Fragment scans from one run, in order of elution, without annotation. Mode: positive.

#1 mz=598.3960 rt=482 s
80.052 10
89.058 24
133.086 32
144.070 13
155.099 19
170.199 10
177.109 37
186.121 10
195.132 12
199.131 25
243.144 10
309.192 10
314.736 12
584.658 12
587.404 23
588.902 16
596.426 46
598.398 999

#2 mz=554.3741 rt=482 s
80.052 24
89.058 71
133.084 30
144.075 18
166.090 17
177.110 52
190.123 17
211.241 18
227.193 17
265.173 18
301.798 25
315.251 18
435.226 22
551.335 21
551.408 17
551.633 24
552.324 31
554.372 999

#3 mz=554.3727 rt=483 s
86.101 8
89.060 16
133.084 18
144.079 16
146.091 10
177.111 14
199.123 12
232.129 11
364.206 10
417.236 13
543.386 17
543.902 14
544.380 12
551.642 11
551.891 32
552.358 9
552.407 17
554.372 999

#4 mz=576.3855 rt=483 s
83.087 12
89.058 39
177.108 15
197.232 13
276.171 13
298.172 11
314.753 15
318.775 12
323.825 12
359.247 12
380.789 11
421.229 11
439.760 13
441.299 12
501.354 12
573.908 22
574.407 15
576.388 999

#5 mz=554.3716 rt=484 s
83.086 11
89.060 19
97.100 10
117.089 10
124.078 14
168.107 11
177.113 11
199.134 16
221.135 10
246.245 13
254.146 11
298.786 10
488.713 10
543.366 10
551.397 11
552.391 31
552.670 11
554.372 999

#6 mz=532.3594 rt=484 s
87.039 19
89.058 22
123.077 18
133.084 36
133.103 17
193.085 16
199.122 18
220.837 17
221.137 32
234.128 17
297.309 16
428.881 16
483.268 21
521.356 19
521.870 30
526.718 20
529.412 16
532.360 999

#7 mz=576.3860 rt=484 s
85.101 25
89.056 24
97.103 14
133.082 15
169.049 15
177.115 53
243.149 30
309.188 16
376.224 20
380.787 15
385.363 24
439.241 20
451.238 16
473.220 13
504.616 15
543.888 13
574.411 15
576.386 999

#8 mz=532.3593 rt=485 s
89.058 16
114.893 20
133.084 28
137.095 14
204.047 19
210.112 15
221.141 20
254.143 28
282.854 15
395.232 15
442.249 15
502.718 20
521.359 29
521.861 29
529.349 21
529.414 24
529.888 15
532.357 999

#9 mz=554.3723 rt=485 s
87.040 12
99.115 13
133.087 33
141.162 13
154.101 15
175.104 17
177.112 12
221.133 17
276.159 12
381.297 12
388.146 13
428.775 12
543.877 13
544.877 13
551.391 13
551.654 15
552.613 15
554.372 999

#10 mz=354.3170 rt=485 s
75.028 122
77.004 147
95.015 186
99.062 99
101.058 52
117.071 219
145.105 77
159.120 85
163.110 56
165.165 52
298.303 95
313.294 240
331.304 999
332.303 426
333.315 116
338.342 72
349.308 134
354.321 921

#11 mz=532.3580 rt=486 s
124.083 12
133.069 12
133.092 16
135.051 10
155.099 18
177.096 18
195.068 12
203.132 11
217.040 12
254.136 21
267.184 11
314.739 17
336.259 15
400.066 13
436.355 12
475.323 12
521.357 12
532.360 999

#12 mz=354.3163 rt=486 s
75.023 92
77.005 232
78.999 67
89.043 67
95.016 80
99.060 120
117.080 92
131.090 227
135.084 70
147.081 194
187.148 72
197.228 82
295.286 150
313.296 281
314.294 150
331.305 999
332.302 145
354.315 486

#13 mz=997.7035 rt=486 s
349.210 31
395.093 50
523.113 32
550.368 29
554.368 42
557.894 35
573.398 29
584.405 52
588.113 32
675.034 29
727.117 45
769.843 36
926.992 45
984.626 38
994.761 34
995.541 31
995.683 41
997.700 999

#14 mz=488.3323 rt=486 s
85.100 32
89.058 28
102.069 72
144.077 37
151.095 41
163.074 31
177.110 26
184.887 26
188.104 43
190.905 29
210.122 28
231.100 30
256.920 25
341.057 108
399.248 35
419.238 28
486.671 29
488.333 999

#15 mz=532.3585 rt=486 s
89.058 22
95.083 20
123.115 19
145.106 23
155.104 36
156.067 24
166.091 23
177.108 25
232.124 28
239.146 23
314.254 29
347.179 18
358.265 27
380.278 30
488.085 24
497.034 33
521.849 23
532.358 999

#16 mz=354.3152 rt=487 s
77.004 130
79.005 99
83.098 58
95.016 114
99.064 60
111.117 84
117.072 110
121.068 76
131.089 153
285.260 65
286.022 67
313.289 438
314.292 76
331.305 999
332.306 274
349.312 97
350.316 58
354.319 641

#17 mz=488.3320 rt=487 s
85.097 21
89.057 45
97.102 22
102.066 28
111.079 21
148.983 31
168.108 22
177.112 34
203.055 31
209.114 20
210.076 22
210.118 61
233.109 40
244.830 26
361.195 20
428.213 23
473.324 29
488.332 999

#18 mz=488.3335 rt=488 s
85.095 92
143.069 63
146.085 63
189.021 57
199.124 126
214.042 69
233.112 166
235.132 63
254.143 60
339.149 63
352.202 92
377.199 74
392.178 63
407.172 66
473.316 57
485.303 69
486.343 132
488.333 999

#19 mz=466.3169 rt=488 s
80.942 42
146.088 84
177.114 116
224.099 52
297.809 67
401.008 47
412.383 47
423.343 49
440.835 74
458.895 49
466.321 999

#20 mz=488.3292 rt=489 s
89.059 151
190.936 43
236.129 45
239.147 54
255.051 43
258.855 54
291.159 50
309.186 63
311.296 48
371.216 54
379.264 78
392.213 65
417.757 63
473.321 39
486.111 41
486.423 52
488.334 999

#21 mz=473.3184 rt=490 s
190.891 63
203.021 88
249.032 60
249.067 377
305.139 339
306.121 83
307.105 55
361.191 803
362.198 369
362.240 120
413.264 80
417.256 627
418.256 95
434.297 55
441.539 88
470.944 60
471.341 80
473.320 999

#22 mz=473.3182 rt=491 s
80.944 56
155.031 35
161.133 48
166.086 37
173.023 40
173.785 37
249.067 392
250.072 100
305.132 218
306.133 165
330.954 45
331.163 51
361.195 747
362.196 345
417.258 824
418.256 215
471.393 43
473.320 999

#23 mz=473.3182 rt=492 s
131.078 45
154.003 45
170.995 58
173.039 81
173.080 58
186.091 53
249.070 300
305.127 570
361.194 999
361.972 58
362.192 270
401.824 50
417.257 590
418.260 121
420.783 68
444.214 63
447.258 55
473.319 739

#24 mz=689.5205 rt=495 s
80.948 18
111.076 17
223.065 12
254.990 18
320.200 15
418.710 11
450.824 17
510.838 11
574.542 11
640.257 11
644.973 14
669.545 22
685.954 15
686.451 15
686.566 34
686.963 23
687.464 16
689.519 999

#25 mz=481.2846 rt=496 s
98.072 31
162.909 37
173.083 25
182.892 40
206.874 31
234.977 29
296.906 29
315.143 35
341.976 46
422.218 34
440.952 28
442.343 35
451.020 38
458.402 40
479.237 25
481.288 999

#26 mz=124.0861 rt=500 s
83.059 10
116.973 26
124.086 999

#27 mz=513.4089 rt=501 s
80.946 52
173.075 55
184.884 113
189.113 64
191.105 58
228.132 69
235.138 81
250.114 87
284.814 52
342.981 64
374.881 87
397.831 78
451.362 52
470.335 61
513.414 999

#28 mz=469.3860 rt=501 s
128.114 52
162.909 84
193.021 50
193.123 64
214.046 73
241.064 84
284.820 99
285.803 117
321.178 58
370.168 50
424.743 61
453.330 93
466.537 70
467.353 55
467.449 119
467.827 70
469.390 999

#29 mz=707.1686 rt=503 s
109.108 143
158.983 63
173.078 73
225.059 77
264.981 87
267.961 117
288.004 67
334.822 97
335.144 70
356.066 83
357.068 103
373.098 87
377.370 77
383.311 67
430.098 137
446.123 113
608.122 80
707.174 999

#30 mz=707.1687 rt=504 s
168.059 16
225.053 17
227.199 14
228.995 13
245.237 14
299.059 18
356.095 15
357.076 18
360.023 22
371.049 14
371.109 22
372.113 15
373.096 26
374.099 24
431.084 16
447.121 48
598.721 15
707.170 999

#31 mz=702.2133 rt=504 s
223.063 324
225.041 293
266.994 138
281.049 121
283.030 146
285.004 214
297.085 217
299.061 253
355.070 740
356.071 236
359.024 189
360.035 113
371.103 999
372.103 259
374.099 138
429.095 250
445.120 357
446.120 115

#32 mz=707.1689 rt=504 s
167.052 7
223.067 10
225.043 19
285.013 11
299.062 9
303.019 9
355.072 15
357.050 11
358.069 7
361.028 19
371.102 28
372.097 12
373.100 17
375.097 10
432.083 7
447.112 24
705.517 9
707.169 999

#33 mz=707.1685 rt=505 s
223.069 16
225.042 17
225.060 14
226.042 14
299.070 16
300.074 10
301.062 18
356.074 14
371.103 23
372.101 26
373.100 28
374.094 19
430.088 12
431.089 20
447.124 20
448.116 14
705.505 14
707.170 999

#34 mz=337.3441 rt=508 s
88.073 928
123.125 642
128.106 737
163.072 523
184.089 595
184.883 428
195.124 690
321.340 999
326.964 618
335.182 476

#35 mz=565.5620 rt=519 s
171.064 110
203.055 114
225.094 134
264.849 102
281.278 130
281.298 199
282.279 788
283.280 162
299.307 313
309.331 122
310.310 999
311.306 191
327.340 430
328.332 122
389.304 102
469.351 97
504.768 130
562.131 102

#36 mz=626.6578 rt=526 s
190.904 57
212.916 37
244.925 37
248.915 38
254.940 47
272.971 37
287.944 44
288.938 63
289.945 49
456.997 46
478.996 81
540.008 47
541.006 172
559.017 74
622.039 63
623.033 999
624.030 445
625.043 37

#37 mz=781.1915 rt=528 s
180.894 78
227.043 81
275.126 78
280.977 96
323.853 78
355.267 78
372.106 113
385.148 78
408.956 89
432.979 81
465.210 85
487.272 85
504.671 92
513.938 85
518.002 92
539.371 81
778.636 103
781.187 999

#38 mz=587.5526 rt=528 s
90.975 45
121.065 41
180.915 77
191.947 38
254.926 40
267.940 38
312.000 38
327.270 40
417.302 45
476.193 41
542.256 43
558.014 73
559.006 41
567.429 38
584.380 55
585.582 45
586.039 105
587.550 999

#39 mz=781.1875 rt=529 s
207.985 37
225.040 67
226.038 58
240.096 46
281.049 84
285.012 77
287.011 36
299.060 67
300.068 53
355.070 40
356.070 54
357.065 61
359.026 38
371.103 88
373.096 47
445.328 41
447.129 53
781.190 999

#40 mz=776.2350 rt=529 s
149.046 402
240.097 364
267.001 276
281.054 358
285.022 239
286.002 226
297.087 578
299.064 622
355.069 421
356.062 521
357.073 283
359.026 741
371.102 999
372.100 408
373.078 251
445.120 521
503.098 245
520.130 239

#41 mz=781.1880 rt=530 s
227.038 21
281.049 26
285.011 30
299.060 27
300.058 34
301.053 28
355.071 91
359.028 21
360.033 36
371.089 25
372.096 26
373.100 50
430.090 34
445.114 34
446.117 23
449.118 24
505.097 27
781.188 999

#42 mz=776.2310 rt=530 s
223.073 289
225.041 365
281.055 241
285.009 407
297.083 183
299.058 689
300.059 434
301.054 214
355.070 999
356.067 179
371.098 968
372.104 300
373.096 410
429.088 348
445.120 655
446.115 293
447.111 186
504.104 207

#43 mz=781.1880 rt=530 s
223.060 20
299.071 28
300.059 30
301.053 15
302.062 16
355.074 27
356.068 22
357.067 37
358.065 17
371.098 65
372.102 38
373.096 42
446.115 20
447.127 25
448.113 27
503.107 15
778.236 26
781.187 999

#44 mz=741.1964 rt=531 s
149.044 215
167.053 207
225.042 239
239.095 374
281.048 188
285.009 139
299.062 999
300.065 270
301.060 118
355.071 153
359.026 379
360.026 126
361.027 86
429.089 426
430.085 93
503.107 458
504.112 184
505.107 205

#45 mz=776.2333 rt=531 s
225.043 271
268.977 170
281.053 173
285.012 515
286.011 167
297.086 348
299.061 524
300.063 498
355.066 843
356.077 403
359.024 369
371.100 999
372.103 369
429.090 187
445.121 449
446.116 288
503.096 279
519.136 170

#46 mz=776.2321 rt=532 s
223.062 270
225.046 225
281.051 301
285.009 671
299.062 855
355.069 990
356.076 234
357.080 279
359.031 450
360.028 266
371.101 999
372.100 405
373.098 373
429.096 329
445.125 544
503.113 310
504.105 216
776.236 243

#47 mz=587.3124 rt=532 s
90.966 322
127.084 389
132.983 423
171.951 491
219.080 356
248.863 373
251.143 440
284.819 474
306.003 305
393.964 440
418.094 423
504.683 356
526.107 423
531.254 999
532.252 847
537.525 373
585.502 881
587.312 914

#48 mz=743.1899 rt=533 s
149.045 222
167.055 268
225.041 234
239.094 387
283.030 212
287.013 117
295.106 100
299.061 999
300.061 375
302.064 122
344.980 129
359.028 161
416.033 136
429.089 288
503.106 504
504.095 124
505.103 212
506.112 141

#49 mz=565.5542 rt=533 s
182.055 65
185.890 40
210.127 40
257.275 54
262.265 42
280.308 44
281.294 265
282.279 977
283.285 54
288.108 42
299.304 71
302.835 44
309.333 65
310.308 999
311.310 92
327.339 129
331.007 42
563.247 49

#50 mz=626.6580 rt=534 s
190.901 94
243.942 45
245.943 45
246.923 47
291.927 45
393.973 50
393.995 49
394.973 42
479.994 51
541.017 142
542.013 87
560.016 64
622.027 48
622.844 45
623.031 999
624.033 454
624.552 45
625.030 41

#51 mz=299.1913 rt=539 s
101.045 714
138.136 714
141.055 742
159.974 999
163.073 514
210.079 457
226.046 514
230.965 657
252.868 799
253.903 571
278.269 514
283.179 571

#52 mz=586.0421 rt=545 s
80.949 465
90.984 194
171.060 186
190.902 573
248.878 240
249.070 194
250.867 263
270.960 209
282.121 194
289.948 271
296.340 186
344.775 302
475.995 201
558.018 256
558.044 256
559.011 217
583.420 186
586.046 999

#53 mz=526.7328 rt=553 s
88.111 68
101.069 71
127.033 59
164.923 59
174.108 62
184.889 68
190.901 999
191.036 65
191.887 144
192.074 94
193.943 103
201.951 56
208.913 126
211.097 88
260.175 50
334.982 97
358.822 65
396.186 71

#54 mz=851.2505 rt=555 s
167.053 290
223.061 444
225.034 198
225.063 210
285.009 274
297.081 246
299.062 706
300.062 412
355.068 971
356.066 278
357.070 210
359.026 516
371.102 999
372.099 516
373.093 400
374.100 262
445.112 389
851.253 214

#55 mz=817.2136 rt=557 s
149.045 252
225.045 573
226.046 160
239.096 622
241.094 177
285.005 291
286.006 197
299.060 550
300.062 210
301.051 147
355.067 999
356.072 350
357.069 288
359.030 213
418.995 200
429.092 154
503.115 259
577.132 147

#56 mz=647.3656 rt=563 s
125.019 42
140.899 34
217.096 54
266.005 60
273.945 34
293.147 40
308.802 72
351.134 62
394.328 44
408.913 52
478.035 38
480.308 48
507.301 50
607.052 40
644.273 54
645.286 104
645.466 60
647.365 999

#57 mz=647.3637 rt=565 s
80.950 40
181.950 58
215.070 44
223.092 32
249.066 32
254.193 35
308.065 35
308.827 35
311.140 31
311.172 56
364.287 32
387.249 31
417.156 32
436.977 39
502.677 31
605.020 37
629.465 32
647.362 999

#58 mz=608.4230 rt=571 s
170.962 100
173.078 113
256.967 107
258.881 107
271.179 73
272.130 93
272.864 100
274.949 87
277.132 77
283.277 103
306.888 107
310.310 90
311.321 90
441.136 80
522.708 120
572.698 93
606.401 107
608.415 999

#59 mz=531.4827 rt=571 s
115.073 99
121.059 96
132.984 70
149.061 77
150.067 64
190.900 109
211.018 64
297.821 80
300.822 64
313.099 64
323.103 74
377.801 74
473.287 70
489.342 96
494.735 74
529.428 80
529.467 163
531.485 999

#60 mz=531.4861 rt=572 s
117.091 54
175.007 48
191.027 54
196.823 48
202.987 48
203.136 94
206.884 78
253.040 59
260.782 48
299.137 64
304.980 75
330.822 89
337.804 59
457.049 102
528.206 67
528.433 51
529.400 54
531.485 999
